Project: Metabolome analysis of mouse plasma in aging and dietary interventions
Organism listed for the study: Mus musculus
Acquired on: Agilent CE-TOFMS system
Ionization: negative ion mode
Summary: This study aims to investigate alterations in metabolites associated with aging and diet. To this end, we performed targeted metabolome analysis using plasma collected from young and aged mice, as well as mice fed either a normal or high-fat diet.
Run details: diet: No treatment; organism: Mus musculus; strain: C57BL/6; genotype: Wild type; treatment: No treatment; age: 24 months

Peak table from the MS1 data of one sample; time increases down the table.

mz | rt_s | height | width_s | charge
103.040 | 903 | 3.2e3 | 12 | -
94.018 | 904 | 4.3e3 | 13 | -
61.459 | 904 | 1.8e3 | 5 | -
61.765 | 904 | 1.4e3 | 7 | -
60.491 | 904 | 3.9e3 | 7 | -
120.958 | 904 | 2.4e3 | 9 | -
118.217 | 904 | 2.0e3 | 7 | -
118.983 | 904 | 1.6e3 | 5 | -
60.700 | 905 | 3.0e3 | 7 | -
61.655 | 905 | 1.7e3 | 10 | -
134.043 | 906 | 2.6e3 | 63 | -
121.547 | 906 | 1.7e3 | 7 | -
118.812 | 906 | 1.5e3 | 8 | -
120.510 | 907 | 3.7e3 | 5 | -
194.988 | 908 | 2.6e3 | 25 | -
121.618 | 908 | 1.6e3 | 11 | -
60.554 | 908 | 3.7e3 | 5 | -
118.016 | 908 | 1.8e3 | 9 | -
61.874 | 908 | 1.4e3 | 6 | -
60.645 | 909 | 3.3e3 | 5 | -
121.227 | 910 | 2.1e3 | 5 | -
89.025 | 910 | 1.8e3 | 11 | -
60.207 | 912 | 6.0e3 | 5 | -
58.793 | 912 | 4.2e3 | 4 | -
137.047 | 912 | 2.1e3 | 49 | -
118.577 | 912 | 1.8e3 | 5 | -
121.739 | 912 | 1.6e3 | 5 | -
60.166 | 912 | 6.9e3 | 11 | -
92.162 | 913 | 9.2e3 | 7 | -
60.121 | 913 | 8.7e3 | 5 | -
61.317 | 913 | 2.1e3 | 3 | -
121.291 | 913 | 2.1e3 | 6 | -
118.540 | 913 | 1.8e3 | 3 | -
344.977 | 913 | 1.5e3 | 135 | -
117.945 | 913 | 1.4e3 | 7 | -
58.581 | 914 | 3.4e3 | 7 | -
60.184 | 914 | 6.6e3 | 15 | -
61.194 | 914 | 2.4e3 | 3 | -
121.355 | 914 | 1.9e3 | 5 | -
118.673 | 914 | 1.5e3 | 7 | -
120.204 | 915 | 6.8e3 | 7 | -
60.582 | 915 | 3.6e3 | 5 | -
120.824 | 915 | 2.7e3 | 9 | -
120.900 | 915 | 2.5e3 | 9 | -
118.022 | 915 | 1.8e3 | 6 | -
123.993 | 915 | 1.8e3 | 15 | -
61.691 | 916 | 1.6e3 | 7 | -
120.536 | 916 | 3.7e3 | 5 | -
61.090 | 916 | 3.1e3 | 5 | -
60.944 | 916 | 2.6e3 | 5 | -
116.037 | 916 | 2.5e3 | 9 | -
118.331 | 916 | 1.9e3 | 7 | -
92.649 | 916 | 1.5e3 | 7 | -
92.133 | 918 | 1.0e4 | 10 | -
129.053 | 918 | 6.0e3 | 9 | 1
92.336 | 918 | 3.0e3 | 7 | -
60.663 | 918 | 3.0e3 | 4 | -
92.224 | 918 | 4.2e3 | 5 | -
120.568 | 918 | 3.5e3 | 7 | -
60.754 | 918 | 3.1e3 | 9 | -
60.238 | 919 | 6.2e3 | 7 | -
124.035 | 919 | 2.2e3 | 14 | -
118.413 | 919 | 1.9e3 | 5 | -
128.036 | 920 | 5.8e3 | 10 | -
121.265 | 920 | 2.1e3 | 5 | -
117.971 | 920 | 1.5e3 | 9 | -
91.036 | 920 | 1.9e3 | 12 | -
92.604 | 920 | 1.6e3 | 5 | -
89.028 | 920 | 1.5e3 | 3 | -
59.945 | 921 | 7.3e3 | 11 | -
207.085 | 921 | 2.4e3 | 9 | -
123.989 | 921 | 1.9e3 | 12 | -
92.359 | 922 | 3.0e3 | 4 | -
77.023 | 922 | 1.5e3 | 18 | -
58.972 | 922 | 4.4e3 | 10 | -
73.030 | 922 | 1.5e3 | 177 | -
212.001 | 924 | 3.8e3 | 12 | -
131.036 | 924 | 1.6e3 | 11 | -
61.865 | 924 | 1.4e3 | 6 | -
120.625 | 924 | 3.3e3 | 7 | -
92.313 | 924 | 3.3e3 | 6 | -
120.932 | 924 | 2.4e3 | 7 | -
118.375 | 924 | 1.9e3 | 3 | -
94.016 | 926 | 4.5e3 | 39 | -
58.847 | 926 | 4.1e3 | 8 | -
58.642 | 926 | 4.0e3 | 7 | -
92.291 | 926 | 3.5e3 | 4 | -
60.166 | 926 | 6.6e3 | 17 | -
92.218 | 926 | 4.1e3 | 5 | -
61.824 | 927 | 1.4e3 | 6 | -
60.926 | 928 | 2.4e3 | 5 | -
61.117 | 928 | 2.7e3 | 6 | -
94.991 | 928 | 2.1e3 | 36 | -
61.190 | 929 | 2.4e3 | 7 | -
106.025 | 929 | 1.7e3 | 6 | -
121.965 | 929 | 1.4e3 | 5 | -
120.173 | 930 | 7.0e3 | 5 | -
58.785 | 930 | 4.1e3 | 4 | -
60.659 | 930 | 3.5e3 | 4 | -
118.495 | 930 | 1.9e3 | 5 | -
118.016 | 930 | 1.8e3 | 5 | -
144.996 | 931 | 2.1e3 | 14 | -
118.793 | 931 | 1.6e3 | 5 | -
89.024 | 931 | 1.5e3 | 3 | -
61.090 | 932 | 2.8e3 | 4 | -
121.714 | 932 | 1.5e3 | 6 | -
92.666 | 932 | 1.4e3 | 6 | -
58.937 | 932 | 4.5e3 | 5 | -
58.589 | 933 | 3.3e3 | 7 | -
61.144 | 933 | 2.6e3 | 5 | -
61.536 | 933 | 1.7e3 | 9 | -
123.990 | 934 | 1.6e3 | 5 | -
72.995 | 934 | 1.5e3 | 27 | -
60.537 | 934 | 3.7e3 | 8 | -
118.921 | 934 | 1.7e3 | 7 | -
61.628 | 935 | 1.6e3 | 7 | -
119.988 | 936 | 6.0e3 | 4 | -
144.991 | 936 | 2.2e3 | 6 | -
61.363 | 936 | 2.0e3 | 6 | -
118.527 | 936 | 1.8e3 | 5 | -
92.162 | 936 | 5.5e3 | 13 | -
120.587 | 936 | 3.6e3 | 5 | -
120.932 | 936 | 2.3e3 | 7 | -
59.950 | 937 | 7.4e3 | 7 | -
77.999 | 937 | 3.8e3 | 5 | -
121.201 | 937 | 2.3e3 | 7 | -
89.024 | 937 | 1.5e3 | 5 | -
58.727 | 938 | 4.1e3 | 7 | -
61.071 | 938 | 3.3e3 | 6 | -
120.779 | 938 | 2.7e3 | 6 | -
58.776 | 938 | 4.1e3 | 6 | -
92.448 | 940 | 2.4e3 | 10 | -
89.028 | 940 | 1.5e3 | 5 | -
119.937 | 940 | 6.4e3 | 5 | -
122.041 | 940 | 2.6e3 | 4 | -
106.021 | 940 | 1.6e3 | 4 | -
121.214 | 941 | 2.2e3 | 4 | -
61.473 | 941 | 1.9e3 | 5 | -
61.090 | 942 | 3.0e3 | 11 | -
92.470 | 942 | 2.2e3 | 5 | -
118.818 | 942 | 1.7e3 | 3 | -
118.059 | 943 | 1.9e3 | 15 | -
120.498 | 944 | 3.8e3 | 7 | -
194.984 | 944 | 2.8e3 | 35 | -
122.037 | 944 | 2.5e3 | 5 | -
61.199 | 944 | 2.2e3 | 3 | -
121.252 | 944 | 2.2e3 | 6 | -
124.035 | 944 | 1.9e3 | 13 | -
121.836 | 944 | 1.3e3 | 7 | -
61.678 | 945 | 1.6e3 | 4 | -
135.028 | 946 | 5.3e3 | 6 | -
118.927 | 946 | 1.8e3 | 9 | -
135.032 | 947 | 5.5e3 | 11 | -
58.803 | 947 | 4.5e3 | 5 | -
92.503 | 947 | 2.0e3 | 6 | -
77.023 | 947 | 1.6e3 | 6 | -
120.248 | 948 | 5.5e3 | 5 | -
60.446 | 948 | 4.2e3 | 3 | -
61.513 | 948 | 1.8e3 | 7 | -
61.655 | 948 | 1.6e3 | 5 | -
92.470 | 948 | 2.1e3 | 3 | -
144.996 | 948 | 2.0e3 | 12 | -
118.666 | 948 | 1.7e3 | 6 | -
682.024 | 948 | 1.5e3 | 27 | -
58.838 | 949 | 4.4e3 | 7 | -
121.477 | 949 | 1.8e3 | 5 | -
61.595 | 949 | 1.7e3 | 3 | -
92.632 | 949 | 1.5e3 | 6 | -
58.642 | 950 | 3.8e3 | 7 | -
60.817 | 950 | 2.7e3 | 5 | -
118.400 | 950 | 2.0e3 | 4 | -
106.025 | 950 | 1.8e3 | 3 | -
61.276 | 952 | 2.1e3 | 3 | -
61.728 | 952 | 1.5e3 | 5 | -
58.758 | 953 | 4.1e3 | 3 | -
60.573 | 953 | 3.5e3 | 3 | -
121.586 | 953 | 1.6e3 | 6 | -
94.015 | 954 | 4.2e3 | 5 | -
120.600 | 954 | 3.3e3 | 5 | -
117.055 | 954 | 2.4e3 | 19 | -
61.226 | 954 | 2.1e3 | 4 | -
118.185 | 954 | 1.8e3 | 5 | -
61.783 | 954 | 1.4e3 | 5 | -
120.856 | 954 | 2.6e3 | 7 | -
61.199 | 955 | 2.3e3 | 4 | -
118.223 | 955 | 1.9e3 | 4 | -
123.993 | 955 | 1.8e3 | 5 | -
118.983 | 955 | 1.7e3 | 3 | -
58.458 | 955 | 1.5e3 | 7 | -
120.984 | 956 | 2.3e3 | 5 | -
121.381 | 956 | 1.9e3 | 12 | -
137.047 | 956 | 1.9e3 | 53 | -
118.660 | 957 | 1.7e3 | 5 | -
194.989 | 958 | 2.6e3 | 11 | -
120.945 | 958 | 2.5e3 | 12 | -
91.037 | 958 | 2.1e3 | 6 | -
77.023 | 958 | 1.3e3 | 8 | -
60.329 | 958 | 5.0e3 | 7 | -
60.727 | 958 | 3.0e3 | 9 | -
60.166 | 959 | 7.0e3 | 15 | -
121.458 | 959 | 1.8e3 | 9 | -
59.850 | 960 | 8.9e3 | 3 | -
294.982 | 960 | 2.1e3 | 146 | -
60.827 | 960 | 2.8e3 | 4 | -
118.514 | 960 | 1.7e3 | 5 | -
58.802 | 961 | 4.3e3 | 6 | -
94.015 | 961 | 4.3e3 | 6 | -
58.910 | 961 | 4.0e3 | 6 | -
92.314 | 961 | 3.5e3 | 13 | -
61.108 | 961 | 3.1e3 | 9 | -
120.728 | 961 | 2.8e3 | 7 | -
344.977 | 961 | 1.4e3 | 56 | -
119.873 | 962 | 7.6e3 | 5 | -
66.000 | 962 | 1.4e3 | 43 | -
120.281 | 963 | 5.3e3 | 6 | -
144.991 | 963 | 2.4e3 | 4 | -
124.035 | 963 | 2.2e3 | 14 | -
123.993 | 963 | 1.8e3 | 8 | -
61.167 | 964 | 2.6e3 | 11 | -
120.869 | 964 | 2.6e3 | 8 | -
121.829 | 964 | 1.4e3 | 6 | -
61.208 | 965 | 2.3e3 | 3 | -
60.528 | 966 | 3.9e3 | 4 | -
194.984 | 966 | 2.6e3 | 15 | -
58.704 | 966 | 4.0e3 | 6 | -
61.600 | 967 | 1.6e3 | 4 | -
118.742 | 967 | 1.6e3 | 5 | -
60.184 | 968 | 6.9e3 | 63 | -
92.190 | 968 | 4.7e3 | 3 | -
61.660 | 968 | 1.7e3 | 7 | -
121.201 | 968 | 2.2e3 | 5 | -
61.345 | 968 | 2.0e3 | 6 | -
92.615 | 970 | 1.5e3 | 4 | -
94.991 | 971 | 1.9e3 | 13 | -
58.838 | 972 | 3.9e3 | 5 | -
60.555 | 972 | 3.6e3 | 9 | -
106.021 | 972 | 1.8e3 | 29 | -
89.028 | 972 | 1.4e3 | 3 | -
60.166 | 972 | 6.8e3 | 5 | -
58.941 | 972 | 4.8e3 | 4 | -
121.143 | 972 | 2.6e3 | 7 | -
121.945 | 973 | 1.4e3 | 11 | -
120.173 | 974 | 7.1e3 | 7 | -
194.989 | 974 | 2.6e3 | 21 | -
121.310 | 974 | 2.1e3 | 7 | -
123.990 | 974 | 1.7e3 | 9 | -
60.627 | 974 | 3.5e3 | 11 | -
120.478 | 975 | 4.0e3 | 6 | -
58.602 | 975 | 3.7e3 | 8 | -
167.019 | 975 | 2.8e3 | 12 | -
89.024 | 975 | 1.7e3 | 11 | -
121.240 | 976 | 2.3e3 | 12 | -
61.395 | 976 | 1.9e3 | 5 | -
118.647 | 976 | 1.7e3 | 5 | -
61.810 | 976 | 1.4e3 | 6 | -
119.930 | 977 | 6.7e3 | 5 | -
62.027 | 977 | 2.3e3 | 5 | -
61.450 | 977 | 1.9e3 | 7 | -
58.651 | 978 | 4.0e3 | 5 | -
179.019 | 978 | 2.5e3 | 11 | -
94.995 | 978 | 1.6e3 | 5 | -
60.441 | 978 | 4.4e3 | 6 | -
118.527 | 978 | 1.7e3 | 7 | -
120.236 | 979 | 5.5e3 | 5 | -
144.996 | 979 | 2.1e3 | 11 | -
137.043 | 979 | 2.0e3 | 11 | -
150.048 | 979 | 1.7e3 | 103 | -
92.638 | 980 | 1.5e3 | 5 | -
60.401 | 981 | 4.6e3 | 7 | -
61.628 | 981 | 1.5e3 | 4 | -
92.190 | 982 | 4.6e3 | 7 | -
120.383 | 982 | 4.4e3 | 5 | -
58.919 | 982 | 3.9e3 | 5 | -
60.736 | 982 | 3.2e3 | 5 | -
92.132 | 983 | 1.0e4 | 5 | -
118.464 | 984 | 1.9e3 | 5 | -
118.882 | 984 | 1.6e3 | 7 | -
682.026 | 984 | 1.6e3 | 31 | -
59.891 | 985 | 8.1e3 | 9 | -
58.891 | 985 | 4.0e3 | 4 | -
124.035 | 986 | 2.0e3 | 11 | -
123.991 | 986 | 1.8e3 | 27 | -
60.872 | 986 | 2.6e3 | 4 | -
59.841 | 987 | 8.9e3 | 6 | -
60.378 | 987 | 4.7e3 | 5 | -
92.218 | 987 | 4.5e3 | 9 | -
92.291 | 987 | 3.6e3 | 10 | -
62.031 | 987 | 2.4e3 | 8 | -
118.971 | 987 | 1.6e3 | 10 | -
118.780 | 987 | 1.5e3 | 6 | -
122.046 | 988 | 2.8e3 | 4 | -
121.599 | 988 | 1.7e3 | 5 | -
92.448 | 988 | 2.2e3 | 5 | -
94.015 | 989 | 4.7e3 | 57 | -
60.121 | 990 | 8.7e3 | 5 | -
58.660 | 990 | 3.9e3 | 4 | -
92.268 | 990 | 3.6e3 | 8 | -
61.089 | 990 | 3.0e3 | 3 | -
118.717 | 991 | 1.7e3 | 9 | -
118.362 | 992 | 1.9e3 | 5 | -
118.793 | 992 | 1.6e3 | 5 | -
58.878 | 992 | 3.9e3 | 5 | -
92.582 | 992 | 1.6e3 | 5 | -
58.642 | 993 | 3.7e3 | 11 | -
120.632 | 994 | 3.3e3 | 9 | -
92.313 | 994 | 3.2e3 | 5 | -
120.741 | 994 | 2.9e3 | 7 | -
118.154 | 994 | 1.9e3 | 8 | -
682.030 | 994 | 1.5e3 | 9 | -
146.044 | 994 | 1.5e3 | 9 | -
60.541 | 994 | 3.7e3 | 4 | -
121.804 | 994 | 1.5e3 | 5 | -
61.728 | 994 | 1.4e3 | 5 | -
58.713 | 996 | 4.2e3 | 4 | -
58.847 | 996 | 4.0e3 | 7 | -
60.772 | 996 | 2.9e3 | 4 | -
121.278 | 996 | 2.1e3 | 6 | -
94.018 | 997 | 4.5e3 | 11 | -
92.291 | 997 | 3.5e3 | 7 | -
106.025 | 997 | 1.8e3 | 7 | -
344.977 | 997 | 1.4e3 | 21 | -
61.090 | 998 | 3.1e3 | 6 | -
62.026 | 999 | 2.5e3 | 11 | -
61.554 | 999 | 1.8e3 | 4 | -
92.218 | 1000 | 4.4e3 | 4 | -
120.173 | 1002 | 7.3e3 | 10 | -
60.654 | 1002 | 3.4e3 | 9 | -
61.710 | 1002 | 1.5e3 | 7 | -
194.984 | 1003 | 2.8e3 | 5 | -
60.845 | 1003 | 2.6e3 | 9 | -
60.166 | 1004 | 6.5e3 | 10 | -
61.564 | 1004 | 1.7e3 | 3 | -
61.651 | 1004 | 1.6e3 | 8 | -
61.231 | 1004 | 2.2e3 | 6 | -
119.841 | 1005 | 8.1e3 | 6 | -
121.971 | 1006 | 1.4e3 | 5 | -
62.031 | 1007 | 2.6e3 | 5 | -
106.025 | 1007 | 1.8e3 | 6 | -
118.958 | 1007 | 1.8e3 | 5 | -
59.895 | 1008 | 8.3e3 | 4 | -
118.590 | 1008 | 1.8e3 | 4 | -
123.985 | 1008 | 1.6e3 | 15 | -
62.024 | 1009 | 2.5e3 | 4 | -
121.560 | 1009 | 1.6e3 | 7 | -
61.870 | 1010 | 1.4e3 | 6 | -
58.629 | 1010 | 3.5e3 | 5 | -
121.285 | 1010 | 2.0e3 | 7 | -
61.235 | 1011 | 2.2e3 | 7 | -
77.022 | 1011 | 1.7e3 | 9 | -
59.878 | 1012 | 8.2e3 | 4 | -
194.989 | 1012 | 2.8e3 | 7 | -
106.021 | 1012 | 1.9e3 | 8 | -
92.162 | 1012 | 5.9e3 | 13 | -
92.191 | 1012 | 4.7e3 | 11 | -
60.836 | 1012 | 2.7e3 | 3 | -
60.112 | 1013 | 8.4e3 | 7 | -
60.717 | 1014 | 3.1e3 | 4 | -
120.818 | 1014 | 2.7e3 | 9 | -
118.388 | 1014 | 1.8e3 | 8 | -
195.048 | 1015 | 3.1e3 | 11 | -
58.535 | 1015 | 3.0e3 | 7 | -
389.105 | 1015 | 2.2e3 | 12 | -
256.049 | 1015 | 2.1e3 | 15 | -
196.046 | 1015 | 2.1e3 | 13 | -
89.024 | 1015 | 1.5e3 | 29 | -
120.173 | 1016 | 6.9e3 | 4 | -
60.184 | 1016 | 6.6e3 | 42 | -
121.253 | 1016 | 2.1e3 | 9 | -
61.454 | 1016 | 1.8e3 | 5 | -
60.166 | 1016 | 6.6e3 | 5 | -
61.673 | 1016 | 1.6e3 | 5 | -
61.810 | 1016 | 1.4e3 | 5 | -
120.613 | 1017 | 3.3e3 | 6 | -
60.636 | 1017 | 3.2e3 | 7 | -
60.654 | 1018 | 3.3e3 | 8 | -
118.287 | 1018 | 2.0e3 | 3 | -
118.495 | 1018 | 1.9e3 | 5 | -
120.510 | 1018 | 3.8e3 | 7 | -
194.989 | 1018 | 2.6e3 | 7 | -
118.236 | 1018 | 1.9e3 | 5 | -
61.473 | 1018 | 1.7e3 | 7 | -
60.274 | 1019 | 5.6e3 | 9 | -
60.954 | 1019 | 2.5e3 | 5 | -
122.980 | 1019 | 2.4e3 | 11 | -
60.207 | 1020 | 6.4e3 | 8 | -
72.994 | 1020 | 1.5e3 | 82 | -
121.766 | 1020 | 1.5e3 | 11 | -
117.965 | 1020 | 1.4e3 | 5 | -
59.909 | 1020 | 8.0e3 | 7 | -
59.936 | 1020 | 7.4e3 | 6 | -
120.466 | 1021 | 4.0e3 | 5 | -
62.028 | 1021 | 2.5e3 | 6 | -
61.294 | 1021 | 2.2e3 | 5 | -
122.975 | 1022 | 2.3e3 | 6 | -
58.941 | 1022 | 4.4e3 | 3 | -
61.733 | 1022 | 1.5e3 | 3 | -
92.191 | 1024 | 4.6e3 | 9 | -
58.811 | 1024 | 4.1e3 | 12 | -
92.381 | 1024 | 2.6e3 | 6 | -
121.278 | 1024 | 2.0e3 | 10 | -
